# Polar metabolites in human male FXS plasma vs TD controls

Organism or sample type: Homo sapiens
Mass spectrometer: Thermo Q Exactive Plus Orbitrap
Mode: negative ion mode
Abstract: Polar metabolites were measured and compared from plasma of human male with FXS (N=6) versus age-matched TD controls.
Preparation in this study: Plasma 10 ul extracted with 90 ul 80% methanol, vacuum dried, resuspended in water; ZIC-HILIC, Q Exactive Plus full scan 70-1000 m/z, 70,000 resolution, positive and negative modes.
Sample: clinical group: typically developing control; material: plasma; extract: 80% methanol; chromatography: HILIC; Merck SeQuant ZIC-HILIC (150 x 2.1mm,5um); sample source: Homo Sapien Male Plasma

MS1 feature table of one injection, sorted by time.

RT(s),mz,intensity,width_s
451,346.879,1.3e5,7
451,293.891,1.0e5,7
451,442.867,8.7e4,9
451,362.027,8.3e4,11
451,294.888,6.6e4,9
452,302.066,8.1e5,14
452,233.924,8.0e5,10
452,146.866,5.2e5,13
452,144.869,5.0e5,14
452,377.086,4.0e5,11
452,257.925,3.7e5,9
452,346.891,2.8e5,8
452,248.054,2.0e5,12
452,290.906,1.9e5,10
452,146.035,1.6e5,6
452,282.034,1.6e5,13
452,270.899,1.4e5,10
452,171.076,1.3e5,14
452,150.886,1.2e5,14
452,150.041,9.8e4,16
452,159.844,9.8e4,9
452,153.030,9.2e4,6
452,484.880,9.1e4,7
452,132.065,7.7e4,7
452,224.040,7.2e4,6
452,264.781,7.0e4,10
452,292.892,4.5e5,9
452,252.941,9.3e4,10
452,278.929,9.1e4,10
454,283.030,6.9e5,13
454,133.050,6.7e5,16
454,234.921,5.3e5,10
454,363.023,2.9e5,11
454,361.091,2.0e5,10
454,160.061,2.0e5,38
454,197.022,2.0e5,13
454,255.060,1.5e5,8
454,146.045,1.4e5,17
454,275.054,1.4e5,17
454,187.097,1.3e5,26
454,161.841,1.3e5,13
454,152.883,1.0e5,7
454,158.081,9.4e4,14
454,286.045,7.8e4,11
454,245.043,4.3e5,14
454,319.007,3.3e5,11
454,279.039,7.9e4,11
455,129.018,8.4e5,7
455,290.088,8.2e5,7
455,250.093,5.7e5,6
455,129.031,4.4e5,29
455,280.104,3.4e5,9
455,142.050,3.0e5,60
455,191.019,2.7e5,17
455,82.945,1.8e5,20
455,247.040,1.7e5,13
455,321.003,1.4e5,7
455,360.011,1.3e5,6
455,178.826,9.4e4,6
455,113.034,9.1e4,9
455,206.103,8.7e4,7
455,102.018,8.6e4,10
455,165.066,7.4e4,7
455,277.042,7.3e4,7
455,154.050,6.9e4,7
455,326.065,2.5e5,7
456,164.835,2.7e5,24
456,105.018,2.5e5,26
456,116.034,2.1e5,60
456,258.982,1.7e5,7
456,84.942,1.4e5,29
456,369.121,1.4e5,7
456,255.047,1.2e5,17
456,137.023,1.2e5,27
456,318.010,1.1e5,10
456,320.007,8.2e4,10
456,159.077,7.9e4,6
458,199.804,7.0e5,24
458,214.783,5.3e5,7
458,216.780,5.0e5,7
458,80.964,4.8e5,17
458,175.827,4.6e5,13
458,296.988,3.3e5,16
458,178.822,2.6e5,13
458,218.778,2.6e5,7
458,212.785,2.5e5,7
458,138.019,2.0e5,17
458,177.825,8.2e4,6
458,220.776,7.9e4,6
459,143.070,1.3e5,10
460,294.992,5.1e5,17
461,186.078,7.9e5,11
461,159.067,7.8e5,11
461,147.067,6.4e5,11
461,172.062,5.5e5,13
461,198.078,5.3e5,11
461,144.056,5.2e5,11
461,189.077,5.0e5,16
461,187.062,4.9e5,24
461,146.035,3.8e5,21
461,158.046,3.6e5,10
461,185.082,3.6e5,10
461,225.089,3.1e5,5
461,214.073,2.9e5,14
461,228.089,2.9e5,4
461,203.093,2.5e5,6
461,200.093,2.4e5,10
461,155.035,2.3e5,6
461,211.073,2.0e5,13
461,243.100,1.8e5,11
461,226.073,1.8e5,5
461,176.829,1.8e5,11
461,170.046,1.7e5,7
461,239.105,1.7e5,6
461,230.068,1.7e5,3
461,242.104,1.7e5,8
461,162.077,1.6e5,13
461,193.072,1.5e5,53
461,232.083,1.5e5,8
461,230.105,1.5e5,11
461,138.030,1.5e5,13
461,224.094,1.4e5,7
461,244.084,1.3e5,4
461,94.983,1.2e5,6
461,278.116,1.1e5,4
461,251.105,1.1e5,9
461,246.099,9.8e4,6
461,222.078,9.8e4,4
461,226.109,9.4e4,4
461,227.069,9.2e4,4
461,164.071,9.1e4,28
461,264.100,8.9e4,11
461,258.100,8.6e4,4
461,282.111,8.5e4,6
461,281.116,8.5e4,4
461,259.095,8.2e4,9
461,297.990,8.0e4,13
461,256.084,7.1e4,4
461,271.095,7.1e4,6
461,266.116,7.0e4,6
461,240.100,6.6e4,4
461,257.079,6.4e4,4
461,234.099,6.4e4,9
461,257.819,4.5e5,6
462,255.822,5.0e5,6
462,173.082,2.9e5,30
462,259.816,2.1e5,4
462,94.976,1.8e5,7
462,74.992,1.1e5,16
462,162.030,1.1e5,10
462,176.057,1.1e5,14
462,185.111,9.9e4,14
462,185.046,9.9e4,19
462,221.842,7.2e4,4
464,239.023,2.4e5,28
464,275.000,1.7e5,10
464,151.039,1.1e5,27
464,102.018,6.9e4,10
465,133.051,6.0e5,6
465,251.918,2.2e5,5
465,253.915,2.1e5,5
465,255.912,1.5e5,5
465,135.066,1.2e5,13
465,96.055,1.2e5,27
465,94.991,1.1e5,9
465,103.002,1.0e5,7
465,276.997,9.2e4,9
465,146.024,9.1e4,17
465,166.050,9.1e4,24
465,233.043,8.7e4,4
465,139.039,7.5e4,10
465,287.929,7.2e4,6
465,251.952,6.8e4,7
465,141.066,6.8e4,10
466,80.964,5.3e5,17
466,73.028,4.5e5,24
466,135.049,3.9e5,245
466,308.099,2.6e5,19
466,138.066,2.1e5,20
466,135.055,2.1e5,24
466,161.082,1.8e5,23
466,212.020,1.7e5,9
466,96.008,1.5e5,19
466,94.003,1.1e5,9
466,111.055,9.7e4,30
466,220.083,8.8e4,7
466,167.057,8.4e4,14
466,239.069,8.0e4,4
466,259.091,7.5e4,6
466,370.987,7.5e4,10
466,214.932,7.4e4,16
466,134.016,6.9e4,6
466,289.926,6.6e4,7
468,94.976,2.1e5,6
468,154.054,1.8e5,6
468,215.047,9.6e4,10
468,300.119,8.5e4,9
468,123.901,8.3e4,9
468,154.050,7.5e4,6
468,295.102,1.3e5,9
469,122.063,2.9e5,13
469,72.008,1.6e5,11
469,170.081,9.7e4,7
471,196.072,3.0e5,17
471,205.071,2.5e5,23
471,292.016,1.5e5,12
471,154.051,1.3e5,6
471,97.039,1.2e5,16
471,143.070,1.1e5,16
471,154.086,9.2e4,10
471,94.990,7.3e4,14
472,334.126,8.0e5,13
472,136.051,7.2e5,28
472,331.114,6.7e5,10
472,110.071,6.3e5,16
472,137.035,5.7e5,17
472,155.058,5.2e5,14
472,133.051,4.9e5,10
472,176.043,4.1e5,13
472,328.028,2.4e5,11
472,316.115,2.3e5,12
472,406.005,1.4e5,11
472,203.093,1.3e5,9
472,155.035,1.2e5,9
472,394.092,1.0e5,12
472,194.905,9.9e4,19
472,350.009,8.0e4,11
472,365.052,8.0e4,11
472,302.128,7.0e4,11
474,140.071,1.4e5,50
474,134.071,1.3e5,16
474,369.029,1.3e5,20
474,376.082,1.1e5,14
474,135.019,9.5e4,9
474,109.028,9.1e4,19
474,180.077,8.5e4,7
474,268.083,7.7e4,13
474,162.030,7.3e4,10
474,155.045,7.3e4,7
474,220.083,7.0e4,4
475,139.983,2.7e5,14
475,242.052,2.0e5,23
475,258.062,1.1e5,13
475,84.942,1.0e5,10
475,190.062,9.0e4,13
475,238.083,7.9e4,16
475,353.089,7.5e4,11
475,215.056,7.2e4,10
475,412.103,7.0e4,16
475,496.179,6.4e4,14
476,114.027,3.2e5,17
476,108.055,2.7e5,17
476,154.067,2.6e5,10
476,153.030,1.6e5,20
476,142.040,1.3e5,9
476,146.054,1.2e5,10
476,156.943,9.8e4,10
476,176.082,8.6e4,6
476,226.083,8.1e4,14
478,73.028,5.0e5,11
478,95.012,4.8e5,16
478,173.957,2.8e5,24
478,229.083,2.3e5,16
478,135.029,2.2e5,30
478,154.068,2.0e5,10
478,110.975,1.8e5,40
478,199.062,1.0e5,10
478,89.036,1.0e5,16
478,180.041,9.8e4,11
478,137.023,9.7e4,7
478,203.056,9.6e4,14
478,139.039,9.0e4,7
478,140.034,8.7e4,6
478,208.072,8.6e4,6
478,304.016,8.4e4,9
478,160.990,7.5e4,6
479,171.006,1.8e5,11
479,193.090,1.5e5,21
479,155.946,1.4e5,20
479,329.057,1.3e5,10
479,92.046,1.0e5,10
479,137.939,1.0e5,11
479,146.024,9.9e4,7
479,117.054,9.0e4,14
479,318.096,8.6e4,6
479,231.099,7.8e4,17
479,194.939,7.2e4,16
479,262.084,7.2e4,16
479,256.095,6.7e4,17
479,372.151,6.5e4,16
479,282.034,1.7e5,14
481,237.091,7.8e5,12
481,169.097,5.3e5,18
481,359.120,5.2e5,12
481,97.028,5.1e5,24
481,148.990,4.0e5,20
481,268.104,3.2e5,9
481,99.007,2.9e5,46
481,298.990,2.5e5,17
481,123.008,2.4e5,65
481,548.173,2.3e5,11
481,120.995,2.1e5,16
481,102.026,2.0e5,24
481,417.188,2.0e5,23
481,220.101,1.4e5,13
481,280.979,1.3e5,17
481,180.033,1.2e5,17
481,178.072,1.1e5,14
481,182.056,1.1e5,16
481,312.130,1.0e5,7
481,307.085,8.0e4,11
481,358.957,7.7e4,13
481,301.017,6.6e4,6
481,438.985,1.9e5,16
481,463.094,1.0e5,13
481,236.105,7.7e4,33
482,401.076,5.2e5,11
482,132.065,5.0e5,10
482,72.992,4.8e5,24
482,118.979,4.4e5,20
482,383.065,3.7e5,10
482,293.176,3.5e5,33
482,182.031,1.8e5,10
482,227.115,1.7e5,9
482,221.066,1.0e5,7
482,153.016,8.8e4,13
482,137.986,7.2e4,11
482,323.098,6.9e4,48
482,283.030,6.4e5,14
482,349.162,1.7e5,14
482,490.978,8.6e4,13
482,523.060,7.2e4,11
483,95.013,6.1e5,11
483,83.012,5.8e5,31
483,159.029,2.6e5,60
483,116.927,2.0e5,28
483,174.954,2.0e5,24
483,305.099,1.1e5,11
483,185.111,1.0e5,10
483,317.000,6.6e4,20
484,295.102,8.5e4,7
485,133.051,6.0e5,10
485,175.061,5.8e5,34
485,108.019,5.7e5,14
485,445.083,4.2e5,13
485,146.035,3.5e5,6
485,150.030,3.3e5,6
485,360.011,3.2e5,17
485,343.046,3.2e5,10
485,112.050,2.9e5,24
485,546.173,2.6e5,12
485,99.019,2.5e5,28
485,94.029,2.4e5,55
485,221.012,2.3e5,17
485,123.019,2.3e5,6
485,164.046,2.0e5,46
485,214.073,1.9e5,13
485,94.003,1.9e5,6
485,177.040,1.8e5,27
485,133.059,1.8e5,9
485,96.008,1.5e5,6
485,171.019,1.5e5,9
485,178.061,1.5e5,6
485,205.072,1.4e5,17
485,217.072,1.4e5,17
485,86.032,1.2e5,21
485,444.086,1.1e5,11
485,231.088,9.0e4,6
485,327.069,8.4e4,13
485,473.240,8.2e4,21
485,257.115,8.0e4,7
485,225.061,7.3e4,10
485,437.988,6.5e4,14
485,258.100,6.4e4,4
485,385.092,2.6e5,9
485,397.005,2.3e5,16
485,346.056,2.2e5,12
485,322.114,1.0e5,10
486,80.964,6.1e5,62
486,187.072,5.2e5,14
486,73.028,5.2e5,27
486,167.043,4.5e5,18
486,367.082,4.3e5,9
486,106.980,4.2e5,34
486,403.103,2.2e5,10
486,94.976,2.2e5,6
486,72.016,1.7e5,21
486,238.128,1.4e5,34
486,239.065,1.1e5,9
486,363.004,1.0e5,14
486,136.039,9.0e4,21
486,81.033,7.6e4,11
488,304.071,5.2e5,10
488,166.017,4.9e5,14
488,124.001,4.4e5,7
488,135.011,1.8e5,36
488,481.165,1.5e5,10
488,145.070,1.4e5,6
488,335.095,1.3e5,14
488,146.024,1.2e5,17
